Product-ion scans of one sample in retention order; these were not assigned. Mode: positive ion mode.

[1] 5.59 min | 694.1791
102.0661 (175), 111.0711 (14), 113.0586 (13), 117.0900 (29), 124.0790 (150), 131.0681 (35), 133.0847 (562), 134.0872 (29), 146.0916 (105), 155.0965 (113), 168.1046 (38), 175.0944 (32), 177.1100 (284), 178.1129 (27), 190.1164 (22), 199.1211 (49), 221.1353 (88), 243.1503 (16), 265.1615 (29), 295.6845 (16), 309.1872 (15), 685.4147 (30), 685.6631 (42), 685.9166 (28), 686.1672 (12), 686.4198 (14), 689.6718 (300), 689.9226 (388), 690.1744 (262), 690.4236 (149), 690.6742 (64), 690.9204 (35), 691.1646 (30), 691.4091 (17), 691.6613 (19), 694.1808 (999)

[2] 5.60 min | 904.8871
102.0668 (90), 111.0694 (37), 117.0901 (84), 124.0793 (105), 131.0687 (82), 133.0846 (722), 134.0870 (45), 144.0750 (32), 146.0915 (99), 155.0964 (199), 159.0985 (45), 161.1154 (43), 164.1016 (27), 166.0864 (49), 168.1034 (118), 175.0928 (122), 177.1102 (578), 178.1128 (35), 188.0997 (40), 190.1149 (72), 199.1216 (123), 200.1254 (28), 210.1119 (24), 212.1269 (42), 219.1212 (46), 221.1351 (235), 243.1470 (35), 265.1628 (40), 309.1893 (36), 353.2128 (45), 371.2210 (23), 441.2614 (29), 898.8823 (59), 899.2174 (67), 899.5515 (42), 904.8885 (999)

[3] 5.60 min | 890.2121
102.0658 (113), 111.0704 (38), 117.0896 (163), 124.0788 (220), 131.0694 (82), 133.0836 (999), 134.0864 (112), 144.0734 (60), 146.0900 (88), 155.0965 (186), 157.0850 (33), 161.1112 (47), 166.0921 (66), 168.1031 (100), 175.0941 (146), 177.1094 (615), 178.1134 (35), 188.1023 (44), 190.1149 (69), 199.1233 (186), 201.1031 (50), 204.0863 (37), 205.1443 (37), 210.1118 (39), 219.1161 (61), 221.1335 (267), 222.1372 (45), 234.1386 (49), 243.1464 (63), 265.1593 (107), 309.1874 (40), 395.2221 (32), 884.5350 (96), 884.8678 (82), 885.1970 (51), 890.2095 (913)

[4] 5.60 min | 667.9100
102.0652 (415), 111.0688 (88), 113.0570 (83), 117.0894 (125), 124.0781 (561), 133.0841 (999), 134.0882 (80), 146.0903 (344), 155.0957 (323), 159.0987 (76), 168.1029 (109), 175.0939 (107), 177.1097 (785), 190.1196 (106), 199.1214 (254), 212.1277 (80), 221.1350 (496), 243.1475 (176), 265.1590 (135), 270.8340 (74), 287.1761 (83), 291.1856 (91), 295.6883 (98), 305.8610 (107), 317.6995 (160), 335.2124 (82), 339.7161 (89), 349.8861 (109), 353.2113 (93), 365.9792 (89), 397.2354 (101), 410.0085 (94), 663.3973 (160), 663.6548 (150), 663.9084 (99), 667.9110 (777)

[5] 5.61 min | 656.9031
102.0659 (383), 124.0785 (356), 131.0693 (83), 133.0840 (999), 134.0864 (93), 146.0910 (211), 155.0962 (264), 168.1040 (114), 175.0937 (140), 177.1087 (576), 188.1023 (64), 199.1226 (194), 221.1347 (278), 243.1492 (128), 265.1628 (157), 270.8367 (77), 295.6863 (80), 300.1827 (99), 305.8595 (75), 306.1982 (71), 309.1897 (111), 317.7021 (78), 335.2130 (62), 339.7064 (64), 340.2135 (61), 349.8923 (76), 361.7240 (61), 364.8975 (72), 376.9832 (110), 393.9119 (90), 652.3973 (133), 652.6410 (94), 652.8973 (74), 653.4086 (66), 655.1859 (68), 656.9041 (429)

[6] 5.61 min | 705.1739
102.0643 (192), 111.0685 (17), 113.0568 (24), 115.0733 (20), 117.0870 (32), 124.0767 (224), 131.0656 (39), 133.0823 (488), 134.0856 (48), 146.0891 (121), 155.0935 (149), 159.0973 (22), 168.1019 (59), 175.0910 (29), 177.1070 (313), 178.1091 (33), 190.1136 (29), 199.1182 (61), 219.1175 (19), 221.1305 (82), 243.1429 (26), 265.1553 (35), 309.1808 (17), 353.2080 (18), 696.4093 (21), 696.6545 (22), 696.9051 (16), 700.6639 (193), 700.9167 (318), 701.1678 (214), 701.4164 (124), 701.6658 (62), 701.9153 (37), 702.1550 (29), 702.4085 (20), 705.1741 (999)

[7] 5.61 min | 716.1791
102.0639 (143), 111.0686 (17), 113.0561 (17), 117.0866 (48), 124.0763 (196), 131.0645 (36), 133.0822 (500), 134.0849 (30), 144.0716 (17), 146.0887 (123), 155.0938 (140), 166.0835 (15), 168.1013 (54), 175.0901 (39), 177.1065 (359), 178.1100 (20), 190.1124 (24), 199.1181 (42), 221.1308 (86), 243.1431 (21), 265.1573 (27), 309.1813 (20), 317.6941 (18), 707.4177 (24), 707.6653 (32), 707.9136 (27), 711.6707 (198), 711.9229 (264), 712.1735 (205), 712.4241 (119), 712.6733 (72), 712.9166 (52), 713.1672 (23), 713.4094 (21), 714.6188 (15), 716.1806 (999)

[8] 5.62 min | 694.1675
102.0640 (165), 111.0685 (20), 113.0559 (19), 117.0879 (48), 124.0761 (234), 131.0661 (38), 133.0820 (605), 134.0851 (34), 146.0892 (120), 155.0941 (129), 159.0959 (31), 168.1009 (58), 175.0905 (46), 177.1064 (437), 178.1081 (30), 190.1132 (20), 199.1182 (54), 221.1307 (113), 243.1438 (38), 265.1557 (36), 295.6793 (26), 300.1816 (24), 309.1834 (39), 353.2074 (24), 685.4015 (26), 685.6525 (53), 685.9044 (44), 689.6586 (209), 689.9081 (358), 690.1582 (229), 690.4125 (145), 690.6641 (55), 690.9041 (53), 691.1508 (26), 691.4019 (19), 694.1669 (999)

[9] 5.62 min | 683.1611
102.0636 (213), 111.0696 (52), 113.0547 (34), 117.0860 (50), 124.0757 (274), 131.0651 (53), 133.0816 (645), 144.0703 (31), 146.0885 (207), 155.0935 (190), 168.1006 (61), 175.0898 (43), 177.1063 (481), 178.1094 (42), 190.1141 (44), 199.1185 (45), 221.1317 (158), 243.1429 (46), 265.1543 (82), 295.6839 (51), 305.8552 (37), 309.1833 (50), 317.6951 (39), 353.2023 (50), 415.2451 (31), 674.3931 (44), 674.6456 (42), 674.8987 (62), 678.6524 (298), 678.9022 (464), 679.1541 (326), 679.4042 (281), 679.6570 (105), 679.8925 (49), 680.1501 (68), 683.1607 (999)

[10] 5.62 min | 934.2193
102.0642 (68), 111.0685 (27), 113.0552 (39), 115.0699 (32), 117.0862 (34), 124.0756 (135), 131.0658 (127), 133.0820 (817), 134.0838 (55), 146.0882 (110), 155.0938 (117), 159.0964 (47), 161.1135 (38), 166.0831 (22), 168.0999 (113), 175.0914 (79), 176.0955 (24), 177.1062 (500), 178.1093 (66), 188.0963 (36), 190.1155 (37), 199.1175 (140), 203.1206 (23), 212.1245 (30), 219.1145 (47), 221.1304 (201), 222.1364 (29), 243.1443 (70), 265.1563 (89), 309.1833 (51), 353.2079 (34), 928.2130 (49), 928.5497 (42), 928.8723 (38), 929.2061 (30), 934.2206 (999)

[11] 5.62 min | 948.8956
102.0634 (65), 113.0561 (56), 115.0719 (33), 117.0869 (63), 124.0760 (86), 131.0651 (47), 133.0813 (722), 134.0831 (39), 144.0731 (20), 146.0885 (101), 155.0936 (189), 159.0950 (31), 161.1133 (38), 166.0845 (28), 168.1003 (61), 175.0910 (65), 177.1064 (511), 178.1094 (47), 190.1140 (33), 199.1181 (116), 212.1271 (18), 219.1151 (31), 221.1305 (153), 243.1422 (34), 265.1573 (58), 282.1826 (23), 283.1733 (17), 309.1814 (33), 353.2034 (36), 397.2321 (23), 441.2645 (23), 942.8884 (27), 943.2188 (31), 943.5634 (31), 944.5615 (20), 948.8955 (999)

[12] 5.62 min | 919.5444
102.0638 (132), 117.0882 (51), 124.0751 (294), 131.0636 (71), 133.0814 (999), 134.0851 (139), 146.0878 (283), 155.0933 (247), 157.0788 (36), 159.0978 (36), 168.0985 (56), 175.0886 (77), 177.1063 (832), 178.1079 (52), 179.1141 (41), 190.1115 (48), 199.1169 (107), 201.1083 (42), 219.1139 (107), 221.1298 (273), 243.1459 (58), 265.1536 (101), 267.1707 (36), 282.1795 (40), 309.1773 (77), 353.2093 (35), 913.5443 (57), 913.8746 (56), 914.2006 (49), 914.5388 (34), 914.8439 (35), 919.5453 (862)

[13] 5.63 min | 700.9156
102.0638 (431), 111.0687 (98), 113.0565 (66), 117.0874 (91), 124.0761 (380), 131.0667 (69), 133.0818 (999), 146.0888 (322), 155.0939 (307), 168.0998 (154), 175.0896 (96), 177.1057 (686), 178.1083 (55), 190.1108 (48), 199.1173 (191), 221.1305 (314), 243.1419 (155), 265.1551 (107), 270.8300 (55), 295.6803 (77), 300.1828 (59), 309.1789 (124), 317.6940 (61), 335.2038 (79), 349.8801 (52), 353.2041 (68), 361.7176 (56), 366.2266 (51), 370.2318 (49), 376.9769 (53), 379.2317 (65), 696.4044 (119), 696.6548 (94), 696.9091 (55), 697.1633 (63), 700.9150 (849)

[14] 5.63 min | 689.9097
102.0640 (444), 117.0858 (83), 124.0762 (373), 133.0816 (999), 146.0880 (232), 155.0930 (219), 168.1016 (72), 175.0903 (87), 177.1068 (654), 190.1099 (71), 199.1179 (175), 221.1291 (335), 243.1425 (149), 252.1556 (53), 265.1577 (132), 295.6784 (65), 300.1826 (86), 305.8582 (62), 306.1901 (48), 309.1786 (68), 314.8559 (51), 317.6941 (99), 353.2066 (59), 354.9688 (51), 361.7180 (51), 361.9720 (54), 379.2318 (51), 388.2338 (67), 394.2419 (73), 520.0567 (51), 685.3987 (110), 685.6537 (95), 686.6596 (62), 688.0085 (59), 688.4069 (77), 689.9082 (663)

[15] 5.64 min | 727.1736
102.0625 (160), 111.0666 (16), 113.0541 (21), 115.0696 (16), 117.0854 (41), 124.0747 (243), 131.0642 (60), 133.0801 (566), 134.0821 (29), 146.0867 (135), 155.0918 (135), 159.0921 (15), 168.0984 (55), 175.0882 (32), 177.1040 (333), 178.1074 (25), 190.1113 (30), 199.1157 (68), 219.1109 (15), 221.1282 (98), 222.1300 (15), 243.1384 (21), 265.1528 (38), 309.1754 (19), 353.1999 (22), 718.4052 (16), 718.6614 (19), 722.6649 (214), 722.9155 (223), 723.1649 (197), 723.4174 (117), 723.6694 (59), 723.9102 (37), 724.1544 (23), 724.4062 (18), 727.1734 (999)

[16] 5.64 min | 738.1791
102.0628 (172), 111.0668 (18), 113.0529 (24), 117.0852 (51), 124.0742 (203), 131.0639 (36), 133.0800 (588), 134.0825 (50), 144.0692 (17), 146.0862 (153), 155.0912 (152), 159.0922 (16), 166.0807 (12), 168.0991 (43), 175.0876 (29), 177.1042 (354), 178.1073 (25), 190.1091 (22), 199.1154 (55), 219.1108 (14), 221.1278 (89), 243.1387 (26), 265.1512 (33), 309.1758 (19), 353.1994 (14), 729.6649 (20), 729.9170 (12), 733.6678 (129), 733.9222 (185), 734.1725 (147), 734.4218 (123), 734.6729 (54), 734.9186 (23), 735.1641 (17), 735.4101 (16), 738.1799 (999)

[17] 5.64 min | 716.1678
102.0620 (134), 111.0673 (23), 113.0536 (20), 117.0847 (38), 124.0742 (219), 131.0645 (39), 133.0794 (527), 134.0817 (42), 144.0689 (22), 146.0864 (136), 155.0912 (179), 166.0842 (21), 168.0976 (46), 175.0884 (32), 177.1038 (338), 178.1052 (33), 190.1092 (24), 199.1149 (69), 221.1261 (113), 243.1388 (69), 265.1509 (44), 295.6748 (20), 309.1768 (20), 353.1980 (27), 397.2256 (23), 707.4055 (27), 707.6522 (27), 707.9003 (21), 711.6574 (182), 711.9101 (269), 712.1611 (222), 712.4091 (140), 712.6574 (58), 712.9026 (42), 713.1516 (32), 716.1678 (999)

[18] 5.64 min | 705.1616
102.0621 (154), 117.0845 (39), 124.0742 (206), 131.0617 (33), 133.0791 (563), 134.0819 (38), 144.0684 (24), 146.0861 (167), 155.0907 (132), 168.0979 (64), 175.0874 (30), 177.1032 (300), 178.1060 (27), 190.1082 (35), 199.1151 (77), 219.1110 (22), 221.1267 (104), 243.1366 (42), 265.1509 (44), 300.1761 (32), 309.1730 (28), 393.8981 (21), 397.2249 (25), 689.8965 (21), 696.3998 (22), 696.6427 (24), 696.8981 (24), 697.1477 (23), 700.6517 (225), 700.9051 (300), 701.1533 (167), 701.4055 (160), 701.6548 (68), 701.9023 (31), 702.1509 (32), 705.1602 (999)

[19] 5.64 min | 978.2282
102.0623 (41), 113.0526 (18), 117.0849 (58), 124.0738 (99), 131.0636 (56), 133.0795 (676), 134.0822 (35), 144.0680 (41), 146.0869 (98), 155.0910 (150), 157.0768 (28), 159.0925 (32), 166.0819 (21), 168.0975 (120), 175.0873 (69), 177.1036 (569), 178.1061 (50), 188.0938 (18), 190.1100 (40), 199.1151 (126), 201.1025 (30), 210.1050 (21), 212.1216 (22), 219.1113 (37), 221.1268 (181), 223.1417 (21), 232.1191 (18), 243.1395 (59), 245.1243 (22), 265.1516 (60), 295.6840 (18), 309.1734 (37), 353.1953 (33), 972.2172 (29), 972.5582 (24), 978.2292 (999)

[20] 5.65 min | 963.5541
102.0634 (97), 113.0531 (36), 115.0677 (50), 117.0857 (45), 124.0744 (124), 131.0643 (61), 133.0789 (846), 134.0807 (91), 146.0872 (130), 155.0910 (206), 157.0762 (51), 159.0936 (53), 161.1091 (42), 166.0800 (46), 168.1001 (74), 175.0878 (62), 177.1026 (725), 178.1056 (81), 188.0907 (38), 190.1093 (33), 199.1161 (138), 201.1013 (41), 219.1129 (49), 220.8015 (28), 221.1280 (245), 223.1444 (29), 243.1392 (67), 265.1518 (45), 309.1792 (59), 353.1982 (59), 397.2224 (39), 441.2499 (27), 485.2668 (27), 957.8716 (39), 958.5482 (31), 963.5544 (999)

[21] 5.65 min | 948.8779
102.0606 (71), 117.0845 (111), 124.0751 (145), 131.0649 (86), 133.0790 (999), 134.0856 (87), 144.0704 (36), 146.0850 (124), 155.0905 (155), 157.0809 (37), 159.0951 (35), 161.1070 (46), 166.0809 (57), 168.0992 (84), 175.0861 (167), 177.1038 (680), 178.1087 (90), 190.1101 (42), 199.1157 (84), 210.1070 (40), 219.1115 (45), 221.1284 (311), 223.1406 (38), 232.1230 (51), 234.1363 (42), 243.1385 (87), 263.1387 (47), 265.1517 (92), 266.1553 (51), 267.1596 (33), 309.1711 (79), 310.1778 (53), 353.1968 (45), 942.8613 (39), 943.2089 (41), 948.8807 (602)

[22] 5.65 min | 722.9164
102.0625 (329), 117.0849 (72), 124.0736 (398), 131.0638 (87), 133.0796 (999), 134.0827 (96), 146.0856 (250), 155.0910 (254), 161.1109 (41), 164.0998 (40), 168.0964 (102), 175.0878 (82), 177.1030 (604), 178.1058 (77), 190.1115 (53), 199.1142 (103), 212.1256 (39), 219.1142 (59), 221.1273 (186), 243.1378 (77), 265.1519 (103), 283.1588 (60), 287.1583 (43), 300.1800 (38), 309.1768 (84), 317.6881 (43), 364.8830 (54), 376.9746 (48), 405.7389 (39), 432.2561 (40), 438.2564 (40), 718.4066 (78), 718.6624 (59), 719.6574 (48), 722.9182 (551)

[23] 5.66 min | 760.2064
102.0641 (167), 111.0689 (15), 113.0569 (20), 115.0715 (13), 117.0878 (40), 124.0766 (188), 131.0659 (50), 133.0827 (482), 134.0849 (35), 144.0719 (20), 146.0890 (151), 155.0943 (140), 159.0974 (14), 161.1139 (17), 166.0842 (17), 168.1012 (53), 175.0911 (47), 177.1076 (342), 178.1093 (34), 190.1133 (24), 199.1186 (49), 219.1149 (12), 221.1320 (108), 243.1434 (28), 265.1561 (36), 309.1818 (20), 755.6992 (106), 755.9490 (148), 756.1988 (126), 756.4500 (79), 756.7004 (59), 756.9466 (26), 757.1843 (20), 757.4396 (15), 757.6926 (14), 760.2075 (999)

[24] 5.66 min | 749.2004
102.0640 (147), 111.0695 (17), 117.0879 (30), 124.0766 (190), 131.0666 (26), 133.0821 (559), 134.0851 (32), 144.0711 (16), 146.0889 (121), 155.0942 (149), 159.0970 (14), 161.1113 (14), 168.1013 (45), 175.0921 (27), 177.1073 (362), 178.1100 (22), 190.1136 (14), 199.1185 (55), 219.1166 (16), 221.1311 (125), 243.1419 (21), 265.1575 (27), 295.6809 (13), 309.1824 (13), 353.2096 (17), 740.9287 (14), 744.6901 (131), 744.9425 (168), 745.1932 (142), 745.4418 (111), 745.6927 (47), 745.9410 (32), 746.1851 (19), 746.4301 (14), 747.4358 (13), 749.2010 (999)

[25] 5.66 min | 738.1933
102.0641 (124), 113.0569 (25), 117.0871 (42), 124.0767 (211), 131.0657 (34), 133.0821 (583), 134.0848 (28), 144.0724 (32), 146.0893 (134), 155.0936 (102), 159.0973 (22), 168.1016 (67), 175.0915 (37), 177.1065 (371), 178.1094 (28), 190.1125 (38), 199.1192 (69), 219.1148 (22), 221.1309 (96), 243.1424 (41), 265.1568 (36), 309.1817 (21), 340.2097 (16), 353.2077 (25), 729.9319 (15), 733.6823 (119), 733.9366 (252), 734.1873 (212), 734.4393 (103), 734.6875 (53), 734.9347 (48), 735.1785 (28), 735.4261 (22), 738.1932 (999)

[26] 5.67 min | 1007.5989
102.0641 (84), 113.0552 (55), 115.0730 (24), 117.0868 (66), 124.0759 (102), 131.0659 (67), 133.0820 (759), 134.0838 (62), 146.0877 (110), 155.0939 (105), 157.0827 (37), 159.0949 (32), 161.1125 (36), 166.0850 (19), 168.1017 (64), 175.0910 (130), 177.1074 (523), 178.1093 (46), 188.0951 (34), 190.1148 (43), 199.1203 (116), 203.1220 (23), 210.1095 (24), 212.1268 (34), 219.1138 (34), 221.1318 (208), 232.1222 (20), 243.1431 (46), 265.1572 (75), 266.1595 (19), 309.1823 (56), 353.2069 (44), 371.2184 (27), 397.2345 (27), 1001.9150 (26), 1007.5994 (999)

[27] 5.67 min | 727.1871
102.0639 (142), 103.0677 (38), 111.0684 (37), 113.0551 (41), 117.0869 (69), 124.0770 (278), 131.0653 (69), 133.0818 (749), 146.0884 (191), 155.0938 (255), 161.1118 (38), 166.0809 (31), 168.1013 (94), 175.0910 (86), 177.1064 (496), 178.1111 (54), 190.1127 (49), 199.1195 (73), 219.1148 (38), 221.1315 (197), 223.1533 (29), 243.1447 (61), 265.1578 (64), 295.6830 (37), 314.8580 (36), 335.2138 (36), 353.2077 (44), 628.7129 (31), 722.6788 (198), 722.9312 (427), 723.1800 (272), 723.4291 (171), 723.6799 (84), 723.9276 (60), 725.6743 (30), 727.1883 (999)

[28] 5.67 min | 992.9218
102.0627 (66), 113.0554 (26), 115.0707 (28), 117.0854 (79), 124.0755 (227), 131.0671 (52), 133.0820 (760), 134.0866 (50), 146.0888 (104), 155.0934 (153), 159.0974 (34), 161.1128 (42), 166.0821 (29), 168.1034 (82), 175.0910 (100), 177.1070 (571), 178.1096 (91), 188.0974 (36), 190.1127 (88), 199.1187 (148), 201.1050 (30), 210.1120 (28), 212.1256 (54), 219.1146 (53), 221.1313 (259), 222.1341 (27), 234.1351 (39), 243.1425 (68), 265.1579 (88), 309.1785 (55), 353.2042 (55), 397.2323 (34), 415.2450 (27), 441.2566 (27), 987.2469 (38), 992.9246 (999)

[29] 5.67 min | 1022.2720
89.0564 (22), 102.0637 (56), 113.0559 (55), 117.0863 (55), 124.0766 (120), 131.0658 (48), 133.0823 (850), 134.0866 (52), 144.0717 (39), 146.0885 (93), 155.0938 (135), 159.0955 (30), 161.1136 (22), 166.0851 (58), 168.1009 (82), 175.0907 (119), 177.1064 (564), 178.1114 (39), 190.1137 (45), 199.1184 (127), 201.1057 (33), 210.1128 (26), 212.1258 (48), 219.1159 (45), 221.1304 (213), 222.1332 (43), 243.1442 (55), 265.1560 (88), 309.1823 (45), 351.1889 (20), 353.2067 (34), 397.2312 (34), 441.2583 (20), 1016.5925 (31), 1016.9230 (26), 1022.2726 (999)

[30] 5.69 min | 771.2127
102.0640 (176), 113.0563 (25), 115.0708 (19), 117.0869 (41), 124.0768 (228), 131.0667 (61), 133.0824 (698), 134.0846 (43), 144.0713 (29), 146.0896 (159), 155.0939 (185), 159.0974 (24), 168.1013 (60), 175.0905 (49), 177.1075 (426), 178.1093 (38), 190.1141 (27), 199.1178 (78), 219.1154 (22), 221.1324 (128), 243.1439 (33), 265.1572 (41), 309.1818 (23), 353.2054 (19), 361.7183 (18), 397.2311 (17), 766.7006 (105), 766.9545 (134), 767.2050 (105), 767.4536 (87), 767.7043 (63), 767.9536 (41), 768.1927 (23), 768.4472 (25), 769.6959 (22), 771.2125 (999)

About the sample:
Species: Homo sapiens
Instrument: maXis
Study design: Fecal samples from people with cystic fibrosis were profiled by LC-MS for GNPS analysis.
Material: feces
Clinical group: cystic fibrosis
Study: CF Fecal study
